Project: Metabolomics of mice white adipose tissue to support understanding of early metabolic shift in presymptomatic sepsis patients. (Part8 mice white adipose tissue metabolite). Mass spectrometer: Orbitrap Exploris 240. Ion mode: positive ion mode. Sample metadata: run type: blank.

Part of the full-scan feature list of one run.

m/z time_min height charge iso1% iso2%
294.206 8.16 3.6e5 - - -
253.141 8.16 3.4e5 - - -
153.127 8.16 3.0e5 - - -
149.060 8.16 2.7e5 - - -
219.174 8.16 2.7e5 - - -
191.143 8.16 2.6e5 - - -
239.200 8.16 1.9e5 - - -
294.183 8.16 1.9e5 - - -
221.190 8.16 1.6e5 - - -
151.112 8.16 1.3e5 - - -
197.190 8.17 1.1e5 - - -
387.193 8.18 3.0e5 - - -
182.009 8.18 2.3e5 - - -
256.263 8.19 1.9e5 - - -
298.207 8.19 8.8e4 - - -
173.078 8.20 1.5e5 - - -
113.096 8.20 1.1e5 - - -
520.333 8.20 1.0e5 - - -
366.865 8.20 1.0e5 - - -
129.055 8.20 1.0e5 - - -
252.172 8.21 2.8e5 - - -
382.837 8.21 2.5e5 - - -
427.267 8.21 1.0e5 - - -
282.204 8.21 7.9e4 - - -
356.186 8.22 3.6e5 - - -
223.075 8.22 3.5e5 - - -
327.217 8.22 2.7e5 - - -
451.353 8.22 2.6e5 - - -
358.222 8.22 2.3e5 - - -
363.099 8.22 1.9e5 - - -
425.363 8.22 1.3e5 - - -
219.138 8.22 1.3e5 - - -
301.141 8.22 1.2e5 - - -
291.253 8.22 1.1e5 - - -
444.807 8.23 1.2e5 - - -
98.096 8.23 1.2e5 - - -
139.112 8.23 9.3e4 - - -
129.127 8.24 3.3e5 - - -
237.079 8.24 2.7e5 - - -
217.143 8.24 1.9e5 - - -
217.162 8.24 1.8e5 - - -
247.227 8.24 1.3e5 - - -
399.235 8.24 1.1e5 - - -
646.404 8.25 3.1e5 - - -
83.060 8.25 1.4e5 - - -
168.919 8.25 1.2e5 - - -
115.039 8.25 1.2e5 - - -
197.117 8.25 1.1e5 - - -
342.170 8.26 3.0e5 - - -
173.081 8.26 2.4e5 - - -
225.185 8.26 1.5e5 - - -
183.078 8.26 1.3e5 - - -
137.096 8.26 1.1e5 - - -
281.210 8.26 1.1e5 - - -
285.242 8.26 1.0e5 - - -
190.077 8.26 9.0e4 - - -
432.885 8.28 3.9e5 - - -
99.008 8.28 3.4e5 - - -
225.043 8.28 2.8e5 - - -
452.870 8.28 2.5e5 - - -
296.220 8.28 1.9e5 - - -
134.959 8.28 8.9e4 - - -
832.505 8.29 4.0e5 - - -
428.891 8.29 2.8e5 - - -
450.825 8.29 1.9e5 - - -
454.867 8.29 1.8e5 - - -
99.080 8.29 8.9e4 - - -
612.374 8.30 3.2e5 - - -
243.195 8.30 2.2e5 - - -
290.209 8.30 2.0e5 - - -
221.190 8.30 1.1e5 - - -
179.107 8.30 9.7e4 - - -
565.567 8.30 7.5e4 - - -
337.271 8.31 3.5e5 - - -
167.143 8.32 3.3e5 - - -
711.441 8.32 3.0e5 2 75 -
185.154 8.33 4.1e5 - - -
267.157 8.33 2.4e5 - - -
279.195 8.33 2.1e5 - - -
315.290 8.33 1.3e5 - - -
654.259 8.33 1.1e5 - - -
125.096 8.33 9.7e4 - - -
107.085 8.34 1.6e5 - - -
88.112 8.34 1.4e5 - - -
121.101 8.34 1.3e5 - - -
248.900 8.34 1.0e5 - - -
70.065 8.34 1.0e5 - - -
135.117 8.35 3.8e5 - - -
315.157 8.35 3.2e5 - - -
153.127 8.35 2.5e5 - - -
237.185 8.35 2.4e5 - - -
460.781 8.35 2.3e5 - - -
348.217 8.35 2.2e5 - - -
133.086 8.35 1.5e5 - - -
84.081 8.35 1.3e5 - - -
272.258 8.36 3.5e5 - - -
307.248 8.36 2.8e5 - - -
964.584 8.36 2.2e5 - - -
438.770 8.36 1.9e5 - - -
183.174 8.36 1.7e5 - - -
217.068 8.36 1.3e5 - - -
298.207 8.36 1.1e5 - - -
299.258 8.36 1.1e5 - - -
366.865 8.36 1.0e5 - - -
203.107 8.36 1.0e5 - - -
127.112 8.36 8.9e4 - - -
288.253 8.37 3.4e5 - - -
115.039 8.37 2.2e5 - - -
194.116 8.37 1.9e5 - - -
394.743 8.37 1.4e5 - - -
282.883 8.37 9.8e4 - - -
139.112 8.37 8.5e4 - - -
70.073 8.37 7.5e4 - - -
119.034 8.38 4.3e5 - - -
436.269 8.38 3.7e5 - - -
269.173 8.38 3.3e5 - - -
253.141 8.38 2.4e5 - - -
392.243 8.38 2.2e5 - - -
157.086 8.38 1.7e5 - - -
190.077 8.38 1.1e5 - - -
295.226 8.40 1.2e5 - - -
281.174 8.41 9.1e4 - - -
287.269 8.41 8.8e4 - - -
219.138 8.41 8.7e4 - - -
382.300 8.41 8.0e4 - - -
399.235 8.41 7.8e4 - - -
298.200 8.42 2.0e5 - - -
86.060 8.43 2.9e5 - - -
330.227 8.43 2.9e5 - - -
216.196 8.43 1.7e5 - - -
104.071 8.43 1.1e5 - - -
565.567 8.43 8.0e4 - - -
275.258 8.43 7.7e4 - - -
98.079 8.43 7.1e4 - - -
165.091 8.44 2.4e5 - - -
296.222 8.44 2.2e5 - - -
368.301 8.45 3.8e5 - - -
265.180 8.45 1.9e5 - - -
315.157 8.45 1.6e5 - - -
458.342 8.46 3.0e5 - - -
211.206 8.46 8.6e4 - - -
289.194 8.47 2.7e5 - - -
336.931 8.47 2.0e5 - - -
234.162 8.47 1.7e5 - - -
283.226 8.47 6.7e4 - - -
517.778 8.47 6.3e4 - - -
165.055 8.48 3.8e5 - - -
253.143 8.48 3.2e5 - - -
197.081 8.48 2.8e5 - - -
307.248 8.48 2.4e5 - - -
235.133 8.48 1.1e5 - - -
151.112 8.48 1.0e5 - - -
163.148 8.48 9.3e4 - - -
548.504 8.49 1.1e5 - - -
240.232 8.51 3.7e5 - - -
186.185 8.51 2.7e5 - - -
293.174 8.51 1.4e5 - - -
90.091 8.51 1.3e5 - - -
279.195 8.51 1.3e5 - - -
149.961 8.51 7.0e4 - - -
215.093 8.52 1.2e5 - - -
244.191 8.52 7.9e4 - - -
207.159 8.52 7.9e4 - - -
543.340 8.52 7.8e4 - - -
300.290 8.52 7.5e4 - - -
600.698 8.52 7.1e4 - - -
144.066 8.52 7.0e4 - - -
294.206 8.53 4.0e5 - - -
320.243 8.53 3.8e5 - - -
315.135 8.53 3.1e5 - - -
103.075 8.53 1.0e5 - - -
215.164 8.53 1.0e5 - - -
193.143 8.53 8.8e4 - - -
282.279 8.53 8.4e4 - - -
230.211 8.54 4.0e5 - - -
367.246 8.54 1.7e5 - - -
222.113 8.54 1.7e5 - - -
371.315 8.54 1.4e5 - - -
313.237 8.54 1.3e5 - - -
251.186 8.54 1.3e5 - - -
335.220 8.54 1.2e5 - - -
252.193 8.54 8.8e4 - - -
89.085 8.54 7.2e4 - - -
144.983 8.54 6.2e4 - - -
253.215 8.55 1.8e5 - - -
327.253 8.55 1.5e5 - - -
565.567 8.56 8.2e4 - - -
215.126 8.57 8.2e4 - - -
219.195 8.57 7.6e4 - - -
485.811 8.58 1.4e5 - - -
581.356 8.58 1.4e5 - - -
537.330 8.58 1.1e5 - - -
281.173 8.58 9.8e4 - - -
251.047 8.59 1.9e5 - - -
559.342 8.59 1.3e5 - - -
288.253 8.59 8.2e4 - - -
282.204 8.59 6.1e4 - - -
241.216 8.61 1.7e5 - - -
246.862 8.61 7.1e4 - - -
167.091 8.63 2.3e5 - - -
703.508 8.63 1.4e5 2 64 -
279.195 8.63 1.2e5 - - -
249.206 8.63 8.4e4 - - -
139.075 8.63 7.6e4 - - -
472.781 8.63 6.5e4 - - -
683.294 8.64 1.6e5 - - -
528.768 8.64 5.7e4 - - -
247.167 8.65 1.8e5 - - -
207.174 8.65 1.2e5 - - -
91.054 8.65 9.9e4 - - -
469.296 8.65 6.6e4 - - -
298.877 8.66 1.4e5 - - -
337.246 8.66 1.4e5 - - -
255.123 8.66 1.3e5 - - -
426.319 8.66 1.1e5 - - -
326.147 8.66 6.4e4 - - -
101.060 8.67 3.5e5 - - -
316.321 8.67 2.2e5 - - -
233.190 8.67 1.1e5 - - -
535.335 8.67 8.2e4 - - -
315.135 8.67 6.7e4 - - -
323.221 8.68 1.1e5 - - -
399.236 8.68 8.0e4 - - -
699.266 8.68 7.8e4 - - -
369.262 8.68 7.4e4 - - -
281.912 8.68 6.6e4 - - -
279.232 8.69 4.5e5 - - -
315.253 8.69 3.5e5 - - -
685.436 8.69 1.4e5 - - -
413.266 8.69 1.2e5 - - -
288.922 8.69 1.1e5 - - -
183.138 8.69 8.2e4 - - -
275.258 8.69 8.0e4 - - -
88.039 8.69 7.8e4 - - -
392.287 8.69 7.8e4 - - -
579.361 8.69 7.3e4 - - -
125.032 8.69 6.9e4 - - -
181.159 8.70 2.0e5 - - -
127.112 8.70 8.0e4 - - -
313.330 8.70 7.2e4 - - -
246.862 8.70 7.0e4 - - -
163.148 8.72 1.2e5 - - -
236.072 8.72 1.2e5 - - -
281.247 8.72 1.0e5 - - -
368.425 8.72 9.4e4 - - -
372.893 8.72 8.4e4 - - -
298.207 8.72 8.4e4 - - -
70.065 8.72 7.9e4 - - -
149.961 8.72 6.8e4 - - -
87.077 8.73 1.9e5 - - -
255.232 8.73 1.7e5 - - -
282.883 8.73 8.7e4 - - -
513.322 8.73 8.7e4 - - -
273.185 8.73 8.7e4 - - -
330.300 8.73 8.4e4 - - -
111.080 8.73 7.8e4 - - -
294.920 8.73 7.6e4 - - -
403.233 8.73 6.3e4 - - -
219.174 8.74 3.0e5 - - -
87.084 8.74 2.4e5 - - -
186.185 8.74 2.3e5 - - -
288.253 8.74 1.6e5 - - -
221.190 8.74 1.5e5 - - -
97.101 8.74 8.1e4 - - -
472.780 8.74 6.3e4 - - -
279.204 8.76 3.6e5 - - -
163.075 8.76 2.9e5 - - -
698.263 8.76 2.3e5 - - -
332.292 8.76 1.8e5 - - -
228.232 8.76 1.2e5 - - -
353.266 8.77 3.2e5 - - -
391.284 8.77 3.1e5 - - -
98.984 8.77 2.8e5 - - -
211.109 8.77 2.5e5 - - -
193.122 8.77 2.1e5 - - -
269.211 8.78 2.4e5 - - -
678.338 8.78 2.0e5 - - -
331.284 8.78 1.7e5 - - -
313.274 8.78 1.7e5 - - -
107.586 8.79 4.5e5 - - -
341.278 8.80 4.5e5 - - -
846.610 8.80 4.1e5 - - -
394.303 8.80 3.0e5 - - -
509.389 8.80 2.8e5 - - -
127.956 8.80 2.3e5 - - -
119.959 8.80 2.1e5 - - -
97.065 8.80 1.9e5 - - -
123.092 8.80 1.9e5 - - -
333.300 8.80 1.8e5 - - -
425.363 8.80 1.7e5 - - -
431.319 8.81 4.4e5 - - -
497.272 8.81 4.4e5 - - -
635.152 8.81 2.8e5 - - -
874.573 8.81 2.5e5 - - -
548.452 8.81 1.6e5 - - -
427.327 8.83 3.2e5 - - -
271.238 8.83 2.3e5 - - -
177.993 8.83 1.6e5 - - -
397.343 8.83 1.4e5 - - -
457.358 8.84 4.3e5 - - -
503.290 8.84 4.2e5 - - -
128.071 8.85 1.5e5 - - -
310.201 8.86 3.4e5 - - -
239.070 8.86 2.7e5 - - -
227.201 8.86 1.9e5 - - -
177.127 8.86 1.4e5 - - -
116.071 8.86 1.2e5 - - -
351.099 8.87 3.0e5 - - -
177.091 8.87 2.2e5 - - -
444.807 8.87 1.3e5 - - -
378.813 8.87 1.2e5 - - -
223.096 8.88 3.4e5 - - -
100.112 8.88 1.4e5 - - -
681.996 8.88 1.2e5 - - -
326.146 8.89 1.1e5 - - -
129.052 8.89 7.6e4 - - -
332.292 8.90 3.0e5 - - -
309.119 8.90 2.4e5 - - -
445.276 8.90 1.4e5 - - -
226.951 8.91 1.4e5 - - -
374.326 8.91 1.3e5 - - -
327.264 8.91 1.2e5 - - -
228.232 8.91 1.1e5 - - -
239.163 8.91 9.7e4 - - -
277.179 8.91 9.1e4 - - -
89.071 8.91 9.0e4 - - -
381.297 8.92 3.1e5 - - -
378.249 8.92 2.4e5 - - -
111.044 8.92 1.8e5 - - -
213.185 8.92 1.4e5 - - -
288.922 8.92 9.0e4 - - -
281.173 8.94 4.2e5 - - -
411.094 8.94 4.1e5 - - -
181.071 8.94 3.4e5 - - -
163.060 8.94 3.2e5 - - -
143.070 8.94 2.8e5 - - -
224.063 8.94 2.4e5 - - -
281.051 8.94 2.4e5 - - -
406.138 8.94 1.7e5 - - -
250.178 8.94 1.4e5 - - -
169.086 8.94 1.3e5 - - -
325.199 8.94 7.9e4 - - -
587.367 8.94 7.6e4 - - -
537.536 8.94 6.9e4 - - -
420.154 8.95 2.2e5 - - -
699.266 8.95 8.3e4 - - -
469.296 8.95 8.0e4 - - -
217.068 8.96 1.1e5 - - -
215.093 8.96 1.1e5 - - -
211.133 8.96 1.0e5 - - -
330.210 8.97 1.9e5 - - -
267.925 8.97 1.8e5 - - -
548.504 8.97 1.0e5 - - -
364.834 8.97 9.4e4 - - -
317.115 8.98 3.4e5 - - -
579.293 8.98 2.1e5 - - -
207.174 8.98 1.9e5 - - -
413.266 8.98 1.2e5 - - -
226.141 8.98 1.1e5 - - -
169.122 8.98 1.0e5 - - -
117.091 8.98 9.7e4 - - -
366.865 8.98 9.5e4 - - -
359.291 8.99 3.1e5 - - -
332.331 8.99 2.4e5 - - -
194.116 8.99 1.8e5 - - -
90.091 8.99 1.6e5 - - -
236.072 8.99 1.1e5 - - -
193.143 8.99 9.0e4 - - -
121.101 8.99 8.3e4 - - -
282.883 8.99 7.9e4 - - -
535.335 8.99 7.3e4 - - -
129.055 9.00 3.5e5 - - -
217.143 9.00 3.0e5 - - -
654.259 9.00 1.1e5 - - -
99.044 9.00 7.2e4 - - -
277.237 9.01 3.3e5 - - -
269.211 9.01 1.3e5 - - -
258.279 9.01 1.1e5 - - -
359.243 9.02 3.7e5 - - -
279.232 9.02 1.0e5 - - -
293.209 9.04 2.0e5 - - -
281.247 9.04 1.3e5 - - -
88.112 9.04 1.2e5 - - -
183.174 9.05 2.1e5 - - -
460.780 9.05 1.3e5 - - -
136.022 9.05 1.2e5 - - -
183.078 9.05 1.2e5 - - -
128.107 9.05 1.1e5 - - -
200.173 9.05 1.1e5 - - -
355.215 9.07 3.7e5 - - -
406.297 9.07 3.0e5 - - -
415.248 9.07 2.8e5 - - -
399.179 9.07 1.8e5 - - -
217.106 9.07 1.5e5 - - -
283.175 9.07 1.4e5 - - -
102.091 9.07 1.4e5 - - -
410.292 9.07 1.3e5 - - -
411.253 9.08 2.0e5 - - -
388.254 9.08 1.4e5 - - -
278.888 9.08 1.3e5 - - -
